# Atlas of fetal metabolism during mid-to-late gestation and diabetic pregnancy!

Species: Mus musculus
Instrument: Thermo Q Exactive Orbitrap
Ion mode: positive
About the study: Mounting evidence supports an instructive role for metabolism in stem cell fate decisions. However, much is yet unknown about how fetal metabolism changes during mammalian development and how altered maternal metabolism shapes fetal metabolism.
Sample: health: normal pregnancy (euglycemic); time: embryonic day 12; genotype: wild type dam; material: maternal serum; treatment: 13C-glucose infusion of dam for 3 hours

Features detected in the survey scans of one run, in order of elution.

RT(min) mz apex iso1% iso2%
7.35 465.0970 2.8e5 - -
7.35 84.0444 2.7e5 - -
7.35 218.0789 2.3e5 - -
7.35 147.0511 2.3e5 - -
7.35 590.1108 2.1e5 - -
7.35 626.0769 1.8e5 - -
7.35 714.3279 1.6e5 - -
7.35 343.1630 1.5e5 - -
7.35 648.0598 1.2e5 - -
7.35 90.0324 1.0e5 - -
7.35 392.1645 1.0e5 - -
7.35 72.0556 8.9e4 - -
7.35 164.0912 8.4e4 - -
7.35 518.0899 7.1e4 - -
7.40 376.0495 3.0e5 - -
7.40 108.0114 2.5e5 - -
7.40 386.1440 1.7e5 - -
7.40 253.0312 1.1e5 - -
7.40 127.0211 1.1e5 - -
7.40 217.1287 9.4e4 - -
7.40 387.1476 8.9e4 - -
7.40 714.2297 7.1e4 - -
7.40 167.0481 6.7e4 - -
7.40 687.3542 6.6e4 - -
7.45 132.0883 2.8e5 - -
7.45 501.0637 1.9e5 - -
7.45 126.0061 1.1e5 - -
7.45 714.2771 1.1e5 - -
7.45 714.3723 1.0e5 - -
7.45 124.0869 8.2e4 - -
7.45 151.0866 7.8e4 - -
7.45 521.2067 7.0e4 - -
7.45 177.1228 6.3e4 - -
7.50 130.0103 2.6e5 - -
7.50 189.1226 2.0e5 - -
7.50 150.0799 1.9e5 - -
7.50 225.1223 1.3e5 - -
7.50 130.0445 1.3e5 - -
7.50 522.1182 1.2e5 - -
7.50 515.1867 1.1e5 - -
7.55 762.2423 3.1e5 63 29
7.55 147.0893 3.0e5 - -
7.55 130.0655 2.5e5 - -
7.55 147.0855 2.4e5 - -
7.55 171.0758 2.4e5 - -
7.55 130.0883 1.5e5 - -
7.55 296.1543 1.5e5 - -
7.55 130.0350 1.3e5 - -
7.55 161.0914 9.4e4 - -
7.55 681.9938 8.3e4 - -
7.55 131.0468 8.0e4 - -
7.55 516.1903 7.3e4 - -
7.55 110.0271 5.7e4 - -
7.60 238.0912 2.9e5 - -
7.60 147.0631 2.8e5 - -
7.60 147.0660 2.3e5 - -
7.60 173.0914 2.0e5 - -
7.60 185.0317 1.9e5 - -
7.60 149.1302 1.4e5 - -
7.60 155.0420 1.4e5 - -
7.60 152.0469 9.1e4 - -
7.60 240.0977 4.1e4 - -
7.65 146.0920 3.2e5 - -
7.65 268.1014 1.6e5 - -
7.65 204.1335 9.0e4 - -
7.65 239.0946 8.5e4 - -
7.65 132.0387 8.4e4 - -
7.65 161.1276 8.1e4 - -
7.65 244.1115 7.1e4 - -
7.71 208.1174 2.4e5 - -
7.71 255.0367 2.0e5 - -
7.71 456.0577 1.6e5 - -
7.71 306.1648 1.3e5 - -
7.71 833.2505 9.3e4 - -
7.71 143.1176 8.4e4 - -
7.71 278.1237 5.7e4 - -
7.71 214.1373 5.7e4 - -
7.71 230.1394 5.6e4 - -
7.76 219.0968 3.5e5 - -
7.76 218.0786 1.7e5 - -
7.76 517.1265 1.5e5 - -
7.76 265.0226 1.3e5 - -
7.76 477.1121 1.1e5 - -
7.76 143.0811 9.0e4 - -
7.76 256.1644 7.2e4 - -
7.80 292.1132 3.1e5 - -
7.80 216.9971 2.2e5 - -
7.80 293.1289 2.0e5 - -
7.80 227.1132 1.8e5 - -
7.80 346.0192 1.1e5 - -
7.80 400.2425 7.4e4 - -
7.80 709.9577 7.3e4 - -
7.80 360.1487 6.6e4 - -
7.80 283.2814 5.7e4 - -
7.85 826.0981 3.4e5 72 -
7.85 991.1167 3.3e5 - -
7.85 102.0542 2.9e5 - -
7.85 293.1235 2.4e5 - -
7.85 464.0810 2.4e5 - -
7.85 618.1101 2.2e5 43 -
7.85 331.2093 2.2e5 - -
7.85 291.0840 1.8e5 - -
7.85 216.0626 1.4e5 - -
7.85 139.0175 1.2e5 - -
7.85 271.5691 1.1e5 - -
7.90 623.1331 3.2e5 38 -
7.90 818.1095 3.0e5 100 -
7.90 175.0309 2.3e5 - -
7.90 82.7601 2.2e5 - -
7.90 339.0338 2.2e5 - -
7.90 376.0629 2.1e5 - -
7.90 287.0539 1.9e5 - -
7.90 76.0465 1.9e5 - -
7.90 328.0809 1.6e5 - -
7.90 393.0436 1.2e5 - -
7.90 73.4521 1.1e5 - -
7.90 125.9850 9.5e4 - -
7.90 433.3297 7.8e4 - -
7.95 71.6776 3.4e5 - -
7.95 76.0569 2.4e5 - -
7.95 330.9712 2.1e5 - -
7.95 247.0917 1.7e5 - -
7.95 331.0111 1.6e5 - -
7.95 749.9917 1.3e5 - -
7.95 681.8105 1.2e5 - -
7.95 649.0974 1.2e5 - -
7.95 653.6298 8.8e4 - -
7.95 88.0387 7.9e4 - -
8.00 959.1618 2.9e5 52 49
8.00 117.0658 2.7e5 - -
8.00 76.0419 2.1e5 - -
8.00 607.1558 1.2e5 - -
8.00 811.1185 1.2e5 - -
8.00 78.7659 1.2e5 - -
8.00 293.0554 1.1e5 - -
8.00 371.0740 1.1e5 - -
8.00 654.2984 9.7e4 - -
8.00 374.1032 8.8e4 - -
8.00 332.0924 8.6e4 - -
8.00 114.0550 8.3e4 - -
8.06 315.0470 3.5e5 - -
8.06 315.0005 2.7e5 - -
8.06 337.0481 2.3e5 - -
8.06 315.2194 1.8e5 - -
8.06 293.0313 1.3e5 - -
8.06 77.0368 1.2e5 - -
8.06 637.1129 1.1e5 119 -
8.06 980.9424 8.4e4 - -
8.06 180.0613 7.8e4 - -
8.06 222.0787 7.6e4 - -
8.06 979.9397 5.9e4 - -
8.11 314.9210 2.3e5 - -
8.11 314.1700 2.2e5 - -
8.11 943.1844 1.5e5 58 -
8.11 76.0423 1.5e5 - -
8.11 164.0913 1.2e5 - -
8.11 116.0706 1.1e5 - -
8.11 315.0970 1.1e5 - -
8.11 505.0104 9.2e4 - -
8.11 262.0495 7.8e4 - -
8.11 399.1426 7.2e4 - -
8.11 90.0553 4.8e4 - -
8.16 179.1126 2.9e5 16 -
8.16 177.0998 2.6e5 - -
8.16 691.2054 1.8e5 40 -
8.16 113.0710 1.8e5 - -
8.16 76.0484 1.5e5 - -
8.16 168.0433 1.5e5 - -
8.16 421.0397 1.1e5 - -
8.16 144.0652 9.1e4 - -
8.16 70.0650 7.0e4 - -
8.16 490.1610 6.6e4 - -
8.16 314.9309 4.7e4 - -
8.16 618.1805 4.6e4 - -
8.21 176.1276 2.1e5 - -
8.21 176.1659 1.3e5 - -
8.21 392.0857 1.2e5 - -
8.21 176.0792 1.2e5 - -
8.21 212.1050 1.1e5 - -
8.21 351.1078 8.7e4 - -
8.21 212.1041 8.3e4 - -
8.21 387.1892 7.2e4 - -
8.21 467.1182 4.5e4 - -
8.21 279.1178 4.5e4 - -
8.21 119.0896 4.4e4 - -
8.21 504.1838 3.8e4 - -
8.26 334.0813 2.1e5 - -
8.26 212.0839 1.1e5 - -
8.26 669.0693 9.7e4 - -
8.26 212.1782 9.7e4 - -
8.26 671.0660 8.3e4 - -
8.26 363.0345 6.1e4 - -
8.26 212.0530 4.0e4 - -
8.26 315.2293 3.9e4 - -
8.26 350.1546 3.7e4 - -
8.26 212.1371 3.5e4 - -
8.32 176.0550 3.2e5 - -
8.32 318.1283 1.5e5 - -
8.32 261.1073 1.3e5 - -
8.32 235.0496 1.0e5 - -
8.32 212.0096 7.4e4 - -
8.32 376.9918 5.9e4 - -
8.32 685.0486 4.7e4 - -
8.32 212.0731 3.9e4 - -
8.32 418.1538 3.8e4 - -
8.32 208.1904 3.2e4 - -
8.32 134.0808 2.9e4 - -
8.32 144.9818 2.8e4 - -
8.32 217.1791 2.0e4 - -
8.37 235.1885 1.7e5 - -
8.37 235.0557 1.4e5 - -
8.37 212.1761 1.1e5 - -
8.37 248.0520 8.4e4 - -
8.37 88.1124 8.0e4 - -
8.37 234.9928 7.9e4 - -
8.37 560.0771 7.8e4 - -
8.37 334.1595 5.4e4 - -
8.37 212.1155 5.2e4 - -
8.37 145.0492 3.5e4 - -
8.37 106.0864 3.0e4 - -
8.37 98.9844 2.9e4 - -
8.42 236.0892 1.9e5 - -
8.42 446.1782 1.4e5 - -
8.42 279.1282 1.3e5 18 -
8.42 360.1486 9.8e4 - -
8.42 257.0610 7.9e4 - -
8.42 681.8123 4.8e4 - -
8.42 219.1738 4.0e4 - -
8.42 652.2104 3.8e4 - -
8.42 169.1219 3.5e4 - -
8.42 298.0873 3.2e4 - -
8.42 313.0685 3.1e4 - -
8.42 252.1434 2.4e4 - -
8.42 201.1592 1.6e4 - -
8.47 234.9972 2.5e5 - -
8.47 235.0821 2.3e5 - -
8.47 235.0794 1.7e5 - -
8.47 235.1277 1.4e5 - -
8.47 257.0736 1.3e5 - -
8.47 212.0598 1.2e5 - -
8.47 235.1341 1.2e5 - -
8.47 205.0814 1.0e5 - -
8.47 195.0422 9.8e4 - -
8.47 371.9956 8.8e4 - -
8.47 235.0757 8.7e4 - -
8.47 212.0862 8.1e4 - -
8.47 305.1444 7.5e4 - -
8.47 215.0656 6.3e4 - -
8.47 241.1538 5.2e4 - -
8.47 681.8559 4.9e4 - -
8.47 664.0730 4.6e4 54 -
8.47 189.0864 4.4e4 - -
8.47 146.0266 4.2e4 - -
8.47 235.0722 3.7e4 - -
8.47 265.1023 3.7e4 - -
8.47 447.9890 3.3e4 - -
8.47 679.0509 2.9e4 - -
8.47 714.5157 2.7e4 - -
8.47 680.0513 2.6e4 - -
8.47 248.1693 1.8e4 - -
8.47 141.1131 1.6e4 - -
8.52 370.9981 7.9e4 - -
8.52 450.0167 5.3e4 - -
8.52 240.1416 4.4e4 - -
8.52 235.0437 3.7e4 - -
8.52 663.0738 3.4e4 - -
8.52 193.0970 3.1e4 - -
8.52 714.3269 2.9e4 - -
8.52 168.0288 2.9e4 - -
8.52 172.0712 2.3e4 - -
8.52 212.0778 2.0e4 - -
8.52 343.1226 1.9e4 - -
8.58 263.0126 5.6e4 - -
8.58 243.0263 5.0e4 - -
8.58 326.1256 4.3e4 - -
8.58 231.0968 4.2e4 - -
8.58 365.1042 3.5e4 - -
8.64 176.0662 3.6e5 13 -
8.64 126.1025 1.9e5 - -
8.64 212.0627 1.0e5 - -
8.64 191.0658 5.7e4 - -
8.64 315.1430 4.5e4 - -
8.64 175.0823 4.2e4 - -
8.64 472.0086 4.1e4 - -
8.64 430.1942 2.8e4 - -
8.64 523.0701 2.5e4 - -
8.64 255.0081 2.5e4 - -
8.64 206.0661 2.1e4 - -
8.64 181.0896 1.5e4 - -
8.64 118.0685 1.3e4 - -
8.69 372.1890 3.2e5 - -
8.69 323.1802 1.9e5 33 16
8.69 152.0469 7.6e4 - -
8.69 136.0966 5.8e4 - -
8.69 315.2264 5.4e4 - -
8.69 371.1859 5.0e4 - -
8.69 329.2001 4.6e4 - -
8.69 315.1338 4.3e4 - -
8.69 112.0870 3.1e4 - -
8.69 714.3737 3.1e4 - -
8.69 376.1413 2.4e4 - -
8.69 342.2008 1.8e4 - -
8.69 168.0685 1.7e4 - -
8.69 157.0968 1.4e4 - -
8.74 234.0765 3.4e5 - -
8.74 315.1570 1.5e5 11 -
8.74 377.1444 1.5e5 - -
8.74 353.0256 1.4e5 - -
8.74 285.0686 1.4e5 - -
8.74 122.0269 1.1e5 - -
8.74 250.0501 8.0e4 - -
8.74 315.0594 6.1e4 - -
8.74 315.0184 5.5e4 - -
8.74 393.1182 3.8e4 - -
8.74 105.0741 3.4e4 - -
8.74 661.0800 3.2e4 - -
8.74 492.9867 2.7e4 - -
8.74 393.0556 2.2e4 - -
8.74 526.1514 2.2e4 - -
8.74 375.0074 2.2e4 - -
8.74 172.0964 2.1e4 - -
8.74 296.2571 2.0e4 - -
8.74 136.0424 1.8e4 - -
8.74 147.1125 1.6e4 - -
8.74 78.7689 1.6e4 - -
8.74 166.1070 1.5e4 - -
8.80 400.1437 3.4e5 16 -
8.80 309.1647 3.2e5 30 17
8.80 315.1845 8.3e4 - -
8.80 223.0916 6.9e4 - -
8.80 312.1748 3.6e4 - -
8.80 359.0297 3.4e4 - -
8.80 339.0367 3.3e4 - -
8.80 422.1255 3.2e4 - -
8.80 261.1203 2.4e4 - -
8.80 271.5691 2.4e4 - -
8.80 339.0459 2.3e4 - -
8.80 646.1046 2.3e4 - -
8.80 382.1989 2.1e4 - -
8.80 142.0860 2.0e4 - -
8.85 317.0834 1.5e5 - -
8.85 164.0079 1.1e5 - -
8.85 295.1491 9.7e4 - -
8.85 349.0535 4.5e4 - -
8.85 257.1487 3.0e4 - -
8.85 224.0953 2.2e4 - -
8.91 276.1547 1.9e5 - -
8.96 223.0741 2.3e5 - -
8.96 350.1545 1.4e5 - -
8.96 142.9477 7.0e4 - -
8.96 240.9245 6.0e4 - -
8.96 198.9428 3.4e4 - -
8.96 432.0566 2.9e4 - -
8.96 224.1850 2.5e4 - -
9.02 293.1281 1.9e5 - -
9.02 292.9577 1.2e5 - -
9.02 176.9610 9.4e4 - -
9.02 256.9271 9.4e4 - -
9.02 353.9192 9.2e4 - -
9.02 823.0106 7.9e4 - -
9.02 358.8746 7.5e4 - -
9.02 823.0735 5.1e4 - -
9.02 193.9875 3.8e4 - -
9.02 624.9692 3.7e4 - -
9.07 416.8576 1.9e5 - -
9.07 294.1117 1.9e5 - -
9.07 433.8842 1.7e5 - -
9.07 414.8815 1.6e5 - -
9.07 526.9956 1.6e5 - -
9.07 438.8393 1.4e5 - -
9.07 198.0967 1.3e5 - -
9.07 336.8924 1.1e5 - -
9.07 756.3575 4.2e4 - -
9.07 90.0917 4.0e4 - -
9.07 294.1213 3.8e4 - -
9.13 429.0198 2.0e5 - -
9.13 293.0637 1.3e5 - -
9.13 293.0487 1.2e5 - -
9.13 608.9933 5.6e4 - -
9.13 338.9000 4.0e4 - -
9.13 155.1062 2.6e4 - -
9.18 192.0497 1.9e5 - -
9.18 293.0261 1.2e5 - -
9.18 293.1587 7.0e4 - -
9.18 400.2427 6.7e4 - -
9.18 728.9490 6.5e4 - -
9.18 212.0634 6.4e4 - -
9.18 799.5811 6.2e4 - -
9.18 124.0868 6.2e4 - -
9.18 207.1585 4.1e4 - -
9.18 228.1952 3.6e4 - -
9.18 154.0439 2.6e4 - -
9.18 180.1589 2.6e4 - -
9.18 124.0967 2.5e4 - -
9.23 511.0184 3.0e5 25 12
9.23 74.0969 1.6e5 - -
9.23 293.0303 1.0e5 - -
9.23 434.9896 5.1e4 - -
9.23 650.9495 3.7e4 - -
9.23 756.3962 3.3e4 - -
